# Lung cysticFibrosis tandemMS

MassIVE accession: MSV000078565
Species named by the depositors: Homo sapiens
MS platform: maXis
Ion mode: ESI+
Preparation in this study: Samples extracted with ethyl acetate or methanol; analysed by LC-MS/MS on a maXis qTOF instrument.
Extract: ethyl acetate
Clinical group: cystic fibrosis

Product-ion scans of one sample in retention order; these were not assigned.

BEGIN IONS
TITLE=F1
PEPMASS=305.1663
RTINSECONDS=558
129.9897 407
170.1617 376
213.1184 507
239.1516 500
242.9342 331
245.0691 384
261.0719 354
277.8029 354
280.0090 400
293.2791 407
295.2244 346
301.1263 361
303.1075 999
303.1383 861
END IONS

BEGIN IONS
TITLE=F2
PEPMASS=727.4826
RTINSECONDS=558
184.0747 294
627.1680 228
667.1951 521
668.2139 267
669.2091 296
683.2346 725
684.2300 999
685.2317 812
686.2335 361
687.2473 175
724.2588 298
725.4147 177
725.4349 188
725.4758 204
END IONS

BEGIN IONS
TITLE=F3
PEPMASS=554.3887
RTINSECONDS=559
166.0912 222
284.2962 347
290.7532 171
420.8828 241
488.8893 201
543.3745 174
544.3741 189
551.3539 999
551.4291 216
551.6342 347
551.8926 317
551.9712 198
552.3595 636
552.5369 180
END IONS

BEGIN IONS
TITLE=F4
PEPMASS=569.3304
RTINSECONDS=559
133.1028 379
158.9665 379
197.9754 385
226.9498 740
264.2687 855
265.1055 367
282.2795 584
362.9242 999
397.3295 379
421.2263 487
534.8356 391
548.5349 783
550.5479 554
566.4470 385
END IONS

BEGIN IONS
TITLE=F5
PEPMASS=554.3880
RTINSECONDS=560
226.9526 200
274.7939 130
485.3311 126
501.1396 128
517.3417 134
519.8244 141
520.3280 134
543.8829 130
544.3840 209
550.6471 177
551.3558 999
551.6406 277
551.8289 155
552.3562 479
END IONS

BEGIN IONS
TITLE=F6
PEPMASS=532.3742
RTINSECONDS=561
188.1112 555
210.1551 581
221.1125 521
346.2746 529
396.9059 512
417.2390 504
464.7618 521
501.2957 538
521.8671 999
525.3321 615
529.2719 589
529.3191 965
530.2911 854
530.3742 897
END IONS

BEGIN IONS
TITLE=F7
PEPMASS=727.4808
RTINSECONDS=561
184.0707 718
189.9904 596
226.9508 999
337.1068 710
355.2578 648
417.2227 534
456.8441 552
590.3411 534
661.8101 534
662.9212 622
685.2341 631
685.4402 710
724.4991 587
725.5025 675
END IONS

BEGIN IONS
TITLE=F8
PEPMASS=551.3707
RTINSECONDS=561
163.1254 481
173.0771 437
209.0404 416
261.1141 401
287.1486 387
371.2122 423
413.2567 430
414.2655 496
445.3763 379
453.2495 401
481.2683 999
510.3653 408
549.3285 511
549.3717 379
END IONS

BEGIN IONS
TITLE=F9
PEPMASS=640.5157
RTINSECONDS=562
97.0680 519
127.0265 509
159.9672 557
245.1380 557
254.1561 500
303.0666 999
393.2047 586
552.9868 653
569.3274 855
604.3347 644
636.8739 596
637.4113 836
638.3550 730
638.3958 865
END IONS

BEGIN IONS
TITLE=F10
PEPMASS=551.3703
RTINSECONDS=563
186.0839 300
200.0994 310
224.8497 347
311.2849 300
358.3544 342
362.2592 295
413.2673 994
414.2685 999
427.2176 342
481.2660 389
483.2850 300
547.6105 300
548.3596 484
549.8428 289
END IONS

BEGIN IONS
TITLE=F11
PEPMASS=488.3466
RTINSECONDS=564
200.9596 268
211.1136 305
226.9524 662
274.9193 333
284.9580 310
285.0924 296
307.6763 268
351.2011 273
377.2095 296
485.2882 611
485.7828 375
486.2552 273
486.2908 999
486.3863 328
END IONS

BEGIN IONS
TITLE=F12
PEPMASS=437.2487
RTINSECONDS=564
111.0029 580
131.0376 666
133.0609 605
149.0204 999
203.1172 814
205.0669 913
265.9532 703
320.8661 740
356.9960 654
369.0965 691
394.2546 679
419.7662 728
434.7051 654
435.3514 740
END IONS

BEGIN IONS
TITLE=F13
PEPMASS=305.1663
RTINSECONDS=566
111.1202 853
123.1173 746
129.8787 693
129.9875 693
158.9722 706
189.0262 653
202.7968 719
240.0714 640
240.7840 546
244.9353 679
259.0444 653
303.0697 586
303.1042 999
303.3058 666
END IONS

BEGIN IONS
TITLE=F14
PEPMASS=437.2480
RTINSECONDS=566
127.0040 657
135.1134 657
145.0629 657
253.1324 657
262.9075 766
279.1609 711
282.1338 739
325.1781 684
333.3728 753
351.1003 753
385.7446 766
394.2525 958
430.3687 793
435.3937 999
END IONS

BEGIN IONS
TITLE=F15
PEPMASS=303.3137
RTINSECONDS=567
109.1037 228
128.0646 186
137.0561 147
179.8329 186
191.1838 235
207.2094 189
213.0143 161
223.1198 214
249.1507 189
259.1120 207
296.6863 193
300.9404 179
301.1294 999
303.3113 186
END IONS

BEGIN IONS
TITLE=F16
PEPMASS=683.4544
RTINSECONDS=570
117.0956 699
176.8887 749
177.1163 787
197.9753 687
199.1050 824
210.1258 699
553.3132 687
557.3029 724
613.3517 774
635.3122 749
647.4142 799
680.4090 762
680.4711 887
681.4647 999
END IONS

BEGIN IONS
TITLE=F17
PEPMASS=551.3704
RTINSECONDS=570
145.9608 363
148.0056 285
199.0966 296
212.1059 318
232.1295 352
235.1278 335
303.1664 296
416.3080 430
427.3058 285
465.2463 296
481.2562 999
482.2497 463
549.3339 357
549.3811 452
END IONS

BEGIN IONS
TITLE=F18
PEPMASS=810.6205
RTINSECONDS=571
146.9827 349
184.0727 999
198.9564 80
305.1757 80
343.2673 91
475.4154 81
603.5217 108
625.5204 94
712.4597 84
806.5616 150
807.4446 120
807.5640 95
807.6508 130
808.5811 370
END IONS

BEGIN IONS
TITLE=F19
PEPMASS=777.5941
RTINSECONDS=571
137.1328 207
146.9846 377
184.0794 340
208.0261 224
318.0532 204
339.2943 374
423.2991 224
441.2977 999
442.3021 265
453.7108 204
576.9264 211
639.4943 479
640.4855 282
740.4706 217
END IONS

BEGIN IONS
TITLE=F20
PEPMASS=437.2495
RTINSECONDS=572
149.0336 838
152.1390 779
165.0876 808
173.0807 750
183.8055 941
229.7774 750
298.1096 735
322.8680 720
326.9633 999
362.4252 735
371.1595 852
420.1449 852
435.1527 706
435.3346 720
END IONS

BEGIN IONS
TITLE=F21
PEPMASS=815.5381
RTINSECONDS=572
146.9798 135
184.0760 999
198.9704 140
226.9575 248
228.9609 133
265.9607 210
343.8866 148
363.9228 130
430.9175 130
485.7996 178
560.4684 140
633.6303 150
746.9374 170
812.5643 143
END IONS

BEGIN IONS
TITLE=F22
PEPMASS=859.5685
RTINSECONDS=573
158.9581 486
184.0793 442
200.9481 451
226.9532 619
294.9313 999
351.1445 477
442.3118 451
465.1858 486
484.9449 460
564.3419 486
566.9206 460
770.8374 451
790.5738 486
856.5948 672
END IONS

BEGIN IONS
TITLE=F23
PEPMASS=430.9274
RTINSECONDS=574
158.9640 191
226.9508 999
227.0533 69
274.2433 62
289.2187 68
294.9409 114
354.1859 69
360.3275 101
415.2567 142
416.2570 80
428.1224 71
428.2789 227
429.1736 139
429.3203 456
END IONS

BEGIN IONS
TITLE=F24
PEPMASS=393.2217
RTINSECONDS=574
115.0766 749
149.0216 749
158.0505 915
158.9647 749
226.9592 999
230.1759 882
233.1403 882
244.0706 649
265.9616 732
325.0706 732
327.2155 833
357.2214 915
359.2397 682
367.1333 766
END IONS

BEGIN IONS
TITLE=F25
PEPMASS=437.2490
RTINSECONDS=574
111.0406 790
184.9024 760
205.0441 835
297.2686 820
334.2343 835
342.4054 730
366.2876 716
371.1583 716
376.3545 895
408.3543 805
419.4034 999
434.2115 880
434.7631 730
435.1821 716
END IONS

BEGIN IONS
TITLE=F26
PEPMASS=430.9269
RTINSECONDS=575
158.9621 394
165.1159 93
204.1562 107
224.1550 99
226.9521 999
251.8269 111
327.1831 84
369.7415 96
387.2583 101
415.2491 84
415.2727 197
416.2599 91
428.2918 236
429.3125 291
END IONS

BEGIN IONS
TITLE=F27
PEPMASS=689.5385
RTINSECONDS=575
137.1165 687
226.0115 591
265.9681 805
271.0766 977
326.3740 612
352.1820 623
352.9179 676
430.9097 967
511.3992 709
686.3976 709
686.9464 591
687.3937 999
687.5586 612
687.6786 666
END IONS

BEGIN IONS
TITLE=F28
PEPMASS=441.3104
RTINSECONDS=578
121.0971 428
158.9648 580
161.1016 476
170.9857 466
212.9910 476
217.1016 609
226.9518 999
372.1673 457
383.4587 590
396.2562 447
405.3651 428
413.7313 476
438.2497 694
439.0716 447
END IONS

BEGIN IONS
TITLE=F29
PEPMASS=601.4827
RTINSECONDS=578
127.1477 674
180.9846 639
226.9507 999
261.1302 755
275.0448 662
321.0480 767
333.1734 616
362.9275 987
363.1534 604
417.8936 685
430.9079 871
597.8796 790
599.3531 685
599.4099 953
END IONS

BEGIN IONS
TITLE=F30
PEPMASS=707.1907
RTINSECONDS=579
184.0769 871
226.9498 563
342.2876 503
356.0740 523
372.1057 516
373.0941 999
374.0884 516
431.0876 737
445.1139 603
449.1205 549
639.4940 630
670.8634 610
699.8932 556
705.5944 556
END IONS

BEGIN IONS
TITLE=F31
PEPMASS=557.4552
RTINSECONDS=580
116.0561 534
212.1351 455
216.9197 438
226.9480 526
283.1774 447
284.2917 771
294.9375 631
362.9294 473
371.2349 561
457.3116 473
491.2481 482
555.3148 648
555.3575 999
555.4218 464
END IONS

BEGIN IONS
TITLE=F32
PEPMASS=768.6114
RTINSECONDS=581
158.9646 188
184.0739 999
221.1686 118
226.9503 422
362.9238 177
430.9098 173
441.2906 170
498.9102 120
634.8767 152
696.5291 127
765.1563 186
765.5507 477
766.5354 275
766.5497 232
END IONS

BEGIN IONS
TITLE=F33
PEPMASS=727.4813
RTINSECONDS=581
146.9838 503
158.9641 545
184.0728 999
200.1284 454
227.9598 479
239.9575 495
422.8942 710
434.0955 495
493.2345 487
518.4010 471
596.3790 471
692.3925 602
724.5172 619
724.9276 471
END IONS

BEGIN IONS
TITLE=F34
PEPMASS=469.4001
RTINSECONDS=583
129.9842 246
198.9565 163
221.1389 173
226.9486 170
243.1235 157
265.9641 999
333.9506 179
353.1570 210
423.3361 176
425.3307 179
427.2542 151
467.2307 157
467.2576 506
467.8029 234
END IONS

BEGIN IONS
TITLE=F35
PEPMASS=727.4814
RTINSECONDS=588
158.9628 469
184.0750 407
226.9525 661
319.1754 423
401.9312 484
471.3122 430
514.3096 430
527.3719 461
562.9065 407
662.5469 469
685.4330 999
725.1589 523
725.4449 646
725.5325 722
END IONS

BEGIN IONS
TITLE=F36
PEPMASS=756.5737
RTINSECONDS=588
112.9375 75
124.9964 104
146.9807 271
158.9622 85
184.0729 999
226.9505 135
362.9352 77
551.4948 85
666.3982 75
691.5330 86
710.3162 81
753.5004 71
753.9904 89
754.5408 106
END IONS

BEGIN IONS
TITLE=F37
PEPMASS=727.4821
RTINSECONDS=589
146.9880 642
200.9481 842
226.9507 999
266.9389 736
274.1378 704
311.3055 631
385.1859 642
682.4709 736
685.4678 684
689.9338 662
694.9542 684
703.3763 694
723.4919 820
724.8326 631
END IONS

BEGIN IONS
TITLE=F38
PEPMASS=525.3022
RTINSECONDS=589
172.1137 783
217.0984 635
226.9575 670
301.6685 715
328.6744 647
419.1424 658
483.2379 783
483.7891 772
499.3593 647
521.8126 715
522.5997 999
523.2783 851
523.3953 692
523.6031 624
END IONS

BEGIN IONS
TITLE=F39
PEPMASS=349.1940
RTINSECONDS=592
132.9299 718
149.0409 796
151.1028 921
162.0901 999
221.9709 734
246.2290 843
265.9581 859
279.1551 874
289.7668 859
317.1915 796
321.3149 796
326.0898 921
341.9930 859
347.1511 780
END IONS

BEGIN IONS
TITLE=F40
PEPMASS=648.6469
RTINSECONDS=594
243.9367 124
252.2706 199
264.2693 999
265.2642 161
282.2816 134
283.2835 164
585.3813 132
593.3698 124
612.6039 183
630.6133 495
631.6185 183
632.6195 253
645.4972 164
646.4343 155
END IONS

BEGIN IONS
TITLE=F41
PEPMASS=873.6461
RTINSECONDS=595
146.9860 190
200.9481 146
226.9498 199
247.2572 149
265.9597 260
441.2974 999
442.2988 254
455.3117 850
456.3164 181
457.3343 140
566.8943 173
577.3419 140
625.5092 146
871.5868 168
END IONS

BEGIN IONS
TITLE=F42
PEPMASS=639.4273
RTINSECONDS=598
158.9604 536
237.0569 375
294.9339 404
315.1822 426
338.3640 389
365.3665 404
446.2873 426
453.1557 441
485.1378 375
569.3160 815
570.3269 448
636.9095 507
637.3967 999
637.4380 632
END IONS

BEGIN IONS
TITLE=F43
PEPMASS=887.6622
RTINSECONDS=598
156.1428 83
189.8997 87
226.9507 169
265.9687 74
294.9516 75
352.8055 79
455.3095 999
456.3208 225
457.2858 83
457.3205 158
757.5121 93
817.5061 80
884.6047 141
885.6054 115
END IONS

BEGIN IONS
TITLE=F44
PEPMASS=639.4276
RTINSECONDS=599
298.9831 445
364.9373 429
365.3621 437
368.9680 414
380.9343 531
437.1936 531
485.2961 437
569.3145 687
570.3431 460
571.3115 601
604.3296 421
635.7697 515
636.3974 999
637.3622 445
END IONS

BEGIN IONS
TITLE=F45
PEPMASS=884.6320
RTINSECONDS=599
226.9517 190
292.2753 114
455.3118 999
456.3174 250
463.8186 88
566.5045 96
573.0389 101
603.4887 99
634.8751 106
799.0916 96
815.5059 167
816.4998 142
881.7355 101
882.5995 99
END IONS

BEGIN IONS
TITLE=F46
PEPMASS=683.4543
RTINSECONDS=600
218.1051 509
239.0891 548
255.1177 500
292.2309 538
321.1653 548
332.2187 653
377.1073 548
431.1284 538
439.1545 615
613.1005 509
615.4979 711
631.9775 529
681.3801 999
681.4274 855
END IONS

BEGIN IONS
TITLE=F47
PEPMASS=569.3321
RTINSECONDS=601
129.9862 419
158.9641 999
226.9529 880
235.1708 419
265.1251 405
282.2809 405
287.1450 531
362.9276 741
430.9077 762
431.9178 475
457.2264 419
504.4225 496
562.3542 433
567.3901 594
END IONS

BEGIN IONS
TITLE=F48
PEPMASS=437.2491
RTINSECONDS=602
129.9875 699
142.1613 685
184.8860 942
243.9399 671
280.1622 685
355.3773 999
371.1618 813
383.8438 713
388.9080 985
392.4431 699
434.1983 899
435.1451 699
435.1776 757
435.2137 728
END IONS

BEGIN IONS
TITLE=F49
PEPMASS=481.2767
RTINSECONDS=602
109.0724 459
127.1474 346
133.0883 377
177.1111 358
236.2421 999
242.0110 390
264.2678 358
278.0948 496
373.7112 446
441.2971 930
446.4385 377
464.4389 509
478.2912 371
479.2439 427
END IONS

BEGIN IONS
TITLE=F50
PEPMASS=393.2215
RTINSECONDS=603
158.9646 865
177.9038 903
187.9693 865
263.2788 999
327.2311 769
335.2099 826
358.2337 807
376.3005 903
377.3317 980
378.3758 749
390.1688 691
390.2474 788
391.1889 788
END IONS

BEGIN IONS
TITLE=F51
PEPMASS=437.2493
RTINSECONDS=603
129.9831 593
133.9850 582
165.0111 549
177.1166 604
237.0693 538
304.9708 659
316.1934 637
350.9361 560
381.3188 571
422.2686 681
434.1287 615
434.2780 604
435.2173 999
435.3176 856
END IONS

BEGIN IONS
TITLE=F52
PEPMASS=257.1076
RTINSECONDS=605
107.0603 546
120.9877 702
167.0839 999
184.1107 827
195.0474 764
215.1275 858
255.1562 624
255.1975 577
255.2337 531
END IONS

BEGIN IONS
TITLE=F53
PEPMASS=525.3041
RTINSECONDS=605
158.9799 445
179.1826 437
249.2073 492
277.0346 702
291.2220 406
320.8342 476
455.3123 437
456.3196 422
460.0262 468
486.3751 422
506.5227 445
518.3289 445
522.5927 601
523.2784 999
END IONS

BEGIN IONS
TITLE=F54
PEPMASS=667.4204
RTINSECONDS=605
129.9867 470
226.9535 444
258.0754 529
283.2614 811
327.0970 461
547.2940 546
596.3114 444
599.2640 444
603.5574 486
632.3284 495
648.0941 598
664.1000 504
664.4255 461
665.5084 999
END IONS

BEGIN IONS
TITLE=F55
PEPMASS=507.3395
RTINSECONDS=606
113.0538 337
210.1233 381
232.1239 656
262.2597 343
276.2072 387
305.1064 350
369.0114 393
371.2006 343
424.1595 350
437.2358 999
441.2943 375
504.2799 362
505.3121 525
505.3671 575
END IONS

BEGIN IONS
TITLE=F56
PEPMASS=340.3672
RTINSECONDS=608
112.0850 690
114.1267 749
144.1395 926
168.1256 999
180.2332 970
209.1756 926
231.7724 881
256.2631 734
272.9699 852
284.8976 676
303.1600 734
321.3117 676
335.0497 999
336.8109 705
END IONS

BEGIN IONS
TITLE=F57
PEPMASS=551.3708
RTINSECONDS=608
132.9852 427
155.1254 434
156.0734 391
333.2132 485
469.2113 391
481.2672 999
482.2680 854
483.3127 391
503.2999 470
519.8244 456
548.3597 412
548.8493 702
549.1710 434
549.3089 514
END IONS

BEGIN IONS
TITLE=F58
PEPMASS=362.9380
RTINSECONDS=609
95.0867 145
125.0921 140
158.9651 999
177.1695 174
210.2012 153
226.9529 949
228.9642 148
228.9913 145
234.1378 148
305.1654 166
331.3441 180
349.3443 301
361.1428 238
361.2411 193
END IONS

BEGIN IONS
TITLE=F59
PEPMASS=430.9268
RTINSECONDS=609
158.9656 141
159.9722 66
226.9507 999
227.9562 87
250.0873 70
294.9362 168
322.3146 70
361.2941 76
375.2172 72
390.9591 66
395.7136 79
415.2559 72
428.2749 76
429.3280 177
END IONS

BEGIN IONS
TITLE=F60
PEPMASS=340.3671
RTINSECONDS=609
111.1161 704
120.9854 917
133.0815 851
135.1042 786
157.0492 753
171.0246 999
207.1262 917
214.2121 638
283.7101 999
297.3410 999
299.3100 786
308.7906 655
313.1971 868
338.3412 769
END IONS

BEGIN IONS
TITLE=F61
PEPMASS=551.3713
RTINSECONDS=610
171.0610 422
178.9961 437
226.9534 437
241.0868 392
380.1581 474
481.2640 999
488.1534 422
541.3618 414
548.3600 400
548.5371 429
548.8540 437
549.3105 511
549.3644 859
549.5023 437
END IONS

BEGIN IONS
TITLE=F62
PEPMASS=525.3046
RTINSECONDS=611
158.9848 558
248.2016 828
265.9615 828
268.2986 999
269.2938 531
287.3204 558
455.3093 846
491.2878 603
506.5243 864
515.3569 549
521.3085 585
522.2264 711
523.2627 621
523.3267 720
END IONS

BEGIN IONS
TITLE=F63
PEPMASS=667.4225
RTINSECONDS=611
224.2443 662
226.9499 612
234.0373 510
244.1203 540
268.9679 632
303.2083 510
362.9333 805
430.9110 805
529.0454 530
629.9338 510
634.4307 693
664.5301 999
665.3150 561
665.4105 540
END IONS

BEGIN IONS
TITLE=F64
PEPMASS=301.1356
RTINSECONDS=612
125.8586 661
129.9240 999
162.9957 647
174.1031 602
179.9288 720
185.1161 632
199.0294 720
252.8729 632
265.2061 661
280.7054 764
283.1707 676
284.1658 676
298.3503 750
299.2031 735
END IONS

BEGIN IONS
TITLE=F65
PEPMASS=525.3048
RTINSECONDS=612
187.0728 353
228.2030 321
248.2010 727
256.2592 999
268.2998 839
425.2867 321
456.2631 337
506.5246 374
521.7991 363
522.2217 492
522.3265 444
522.5999 331
523.2868 652
523.6022 459
END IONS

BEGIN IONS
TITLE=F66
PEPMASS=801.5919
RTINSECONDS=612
146.9809 548
184.0717 822
197.9811 529
226.9520 999
227.2034 969
279.0479 500
299.2685 509
430.9302 529
498.8922 695
561.3640 500
603.5469 519
620.3880 548
696.4763 548
799.4859 862
END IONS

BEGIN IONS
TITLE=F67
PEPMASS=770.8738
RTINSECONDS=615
129.0664 199
158.9625 228
184.0773 201
226.9527 999
265.9576 172
339.2916 131
362.9192 260
430.9120 303
433.9639 136
498.9020 233
566.9052 264
686.3297 151
702.8456 240
768.5870 208
END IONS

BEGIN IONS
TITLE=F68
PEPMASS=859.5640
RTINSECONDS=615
143.1527 247
158.9685 353
200.9657 247
226.9514 999
227.2130 255
264.2746 242
265.9614 416
294.9403 382
295.1946 272
367.1152 230
441.2974 387
582.1149 276
687.4247 230
827.4257 234
END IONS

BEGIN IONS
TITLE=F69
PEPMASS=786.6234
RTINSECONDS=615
146.9817 98
169.2008 90
184.0758 542
200.9629 96
430.9479 93
456.3773 90
472.8984 101
514.9835 133
607.5064 150
737.3686 106
782.1817 114
783.1846 999
784.1887 740
784.5809 161
END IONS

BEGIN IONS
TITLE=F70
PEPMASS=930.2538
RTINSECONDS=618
184.0861 351
223.0606 335
226.9552 999
304.9751 307
355.0617 324
397.2506 313
429.0905 307
467.2182 302
471.0273 357
498.9019 346
860.4057 346
860.5256 620
861.5440 445
926.2712 406
END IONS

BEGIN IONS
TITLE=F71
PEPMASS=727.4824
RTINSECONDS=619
197.9841 639
201.1204 674
223.0937 674
258.0817 627
271.1193 685
353.0676 674
392.1954 651
420.8925 662
589.5027 825
590.4783 999
616.5344 639
656.2891 674
686.8862 767
725.5675 848
END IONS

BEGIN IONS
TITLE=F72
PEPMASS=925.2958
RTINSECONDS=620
223.0649 244
226.9518 610
355.0657 999
356.0705 325
357.0734 350
359.0277 244
360.0322 208
371.0984 664
372.1024 408
429.0851 341
445.1167 360
446.1131 445
922.0159 610
922.9998 239
END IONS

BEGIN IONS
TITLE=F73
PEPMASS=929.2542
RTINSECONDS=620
224.0631 298
226.9523 720
267.0008 305
285.0070 334
299.0631 402
355.0718 756
356.0742 350
357.0686 538
371.1003 999
372.0996 694
373.1011 506
431.0851 302
445.1190 584
446.1131 370
END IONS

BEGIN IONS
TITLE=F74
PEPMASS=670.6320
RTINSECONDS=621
129.9854 297
158.9652 332
165.0949 211
265.9585 201
283.2633 304
401.9383 297
469.9283 380
477.4046 218
521.7949 218
537.9036 301
605.9042 284
667.4009 999
667.7962 211
668.4145 626
END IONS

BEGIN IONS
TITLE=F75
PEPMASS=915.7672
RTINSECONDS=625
171.1031 66
226.9515 134
255.9326 68
294.9407 68
338.1602 65
388.9407 65
417.1707 63
469.3646 999
470.3694 363
471.3350 69
471.3766 139
483.2745 70
744.9079 59
776.9946 70
END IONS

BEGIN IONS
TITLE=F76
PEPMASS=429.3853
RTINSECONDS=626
107.0850 119
137.1004 117
158.9653 344
171.0664 129
177.0904 131
187.1276 115
191.1071 198
204.9162 133
205.1241 214
226.9519 999
265.1579 202
289.2157 125
426.2439 192
427.2712 194
END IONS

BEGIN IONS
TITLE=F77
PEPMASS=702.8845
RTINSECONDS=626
158.9619 274
174.1427 145
226.9509 833
264.2704 519
265.2714 353
282.2777 322
294.9489 221
362.9287 399
430.9138 999
498.9039 333
566.8970 342
682.5576 280
683.5657 169
684.5578 145
END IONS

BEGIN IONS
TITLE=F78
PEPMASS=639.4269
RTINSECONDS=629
156.9868 519
216.9274 472
226.9466 551
265.9485 441
283.2632 629
287.1416 456
366.1885 441
375.1897 551
432.9231 574
569.3076 441
570.3198 999
573.9723 480
606.3605 551
637.4123 425
END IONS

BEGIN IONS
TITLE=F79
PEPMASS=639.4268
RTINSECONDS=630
158.9648 437
226.9527 689
256.2380 453
270.9820 437
277.0315 445
287.1489 462
420.8803 529
430.9157 520
495.2654 504
554.3152 445
568.4625 487
594.6370 453
618.6299 538
637.3918 999
END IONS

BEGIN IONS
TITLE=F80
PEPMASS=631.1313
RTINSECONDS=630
158.9641 965
212.1008 237
219.1674 200
226.9530 999
237.1371 196
250.2607 222
294.9329 343
354.1753 226
362.9224 452
428.0532 211
430.9114 524
627.3411 234
627.3885 215
629.4429 211
END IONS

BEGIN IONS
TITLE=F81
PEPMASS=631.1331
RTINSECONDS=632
158.9644 780
226.9554 999
227.9553 243
336.3441 255
337.2020 243
362.9351 509
430.9131 360
436.7156 255
610.5181 243
627.3672 574
628.4526 283
629.3200 340
629.4206 259
629.5325 251
END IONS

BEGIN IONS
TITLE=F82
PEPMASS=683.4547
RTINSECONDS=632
247.1045 92
337.2729 86
430.9189 108
457.2783 100
476.3059 87
559.4387 91
613.3502 117
615.4926 999
616.4968 347
617.5260 141
643.2213 84
679.4681 134
681.3615 111
681.4489 134
END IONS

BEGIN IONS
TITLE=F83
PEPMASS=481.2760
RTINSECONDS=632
127.1545 208
155.1429 246
180.0946 233
210.1178 221
275.1076 233
276.8858 200
347.1696 216
397.9969 191
411.7268 458
417.1662 191
437.3477 221
440.7034 275
441.2987 999
446.2840 270
END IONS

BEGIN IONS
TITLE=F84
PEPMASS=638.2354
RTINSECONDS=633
158.9622 267
226.9499 999
294.9353 232
362.9293 514
364.9329 256
430.9147 727
484.3413 304
569.3086 490
572.5460 310
618.6245 286
634.4669 229
635.1056 549
636.1085 574
636.4293 237
END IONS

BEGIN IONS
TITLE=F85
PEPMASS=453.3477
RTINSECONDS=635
151.8499 132
171.0689 116
187.0364 999
188.0390 192
205.0500 104
215.0925 104
227.0897 124
242.9935 98
304.3668 104
367.0918 100
382.3032 104
385.2333 130
451.2129 130
451.2635 174
END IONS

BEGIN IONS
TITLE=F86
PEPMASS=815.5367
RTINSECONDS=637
158.9621 258
195.1004 267
200.9577 234
226.9501 999
271.0737 267
283.0708 277
296.9367 281
300.3266 295
361.2719 244
411.3286 300
548.3002 253
595.3552 281
749.5297 281
813.6297 272
END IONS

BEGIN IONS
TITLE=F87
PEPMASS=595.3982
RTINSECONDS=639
135.1295 526
151.1052 398
162.9118 548
199.0939 413
236.2318 428
375.0237 458
375.2164 398
496.2608 451
511.2907 398
525.2911 999
559.5833 383
570.3125 518
590.1419 383
593.4996 406
END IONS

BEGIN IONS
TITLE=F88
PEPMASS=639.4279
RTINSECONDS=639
200.1118 487
265.9646 528
274.1377 487
304.2309 471
318.2517 496
363.9265 479
381.8857 537
431.9299 504
472.2624 471
569.3174 999
570.3245 735
596.7039 504
637.3430 727
637.3794 784
END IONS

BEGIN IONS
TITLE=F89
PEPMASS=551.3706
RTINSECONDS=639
129.9738 816
186.0816 670
198.9760 767
217.1042 706
267.2802 670
268.2601 718
283.2308 779
336.9270 646
379.3008 621
481.2633 999
482.2673 646
492.9336 597
515.2977 646
543.3905 633
END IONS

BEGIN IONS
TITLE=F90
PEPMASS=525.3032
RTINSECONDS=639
122.1061 799
142.0593 768
145.9603 815
158.9796 737
163.1455 830
275.0542 815
276.1540 799
320.8635 753
324.0810 768
393.2119 799
421.1364 999
454.7791 815
512.8845 891
523.2675 784
END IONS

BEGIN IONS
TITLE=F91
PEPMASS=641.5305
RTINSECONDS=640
122.0974 53
158.9621 63
217.1102 64
265.2838 52
339.2874 52
359.2660 59
419.2403 51
425.2784 52
474.7779 54
497.8356 63
581.9644 63
595.5870 53
638.3746 68
639.4050 999
END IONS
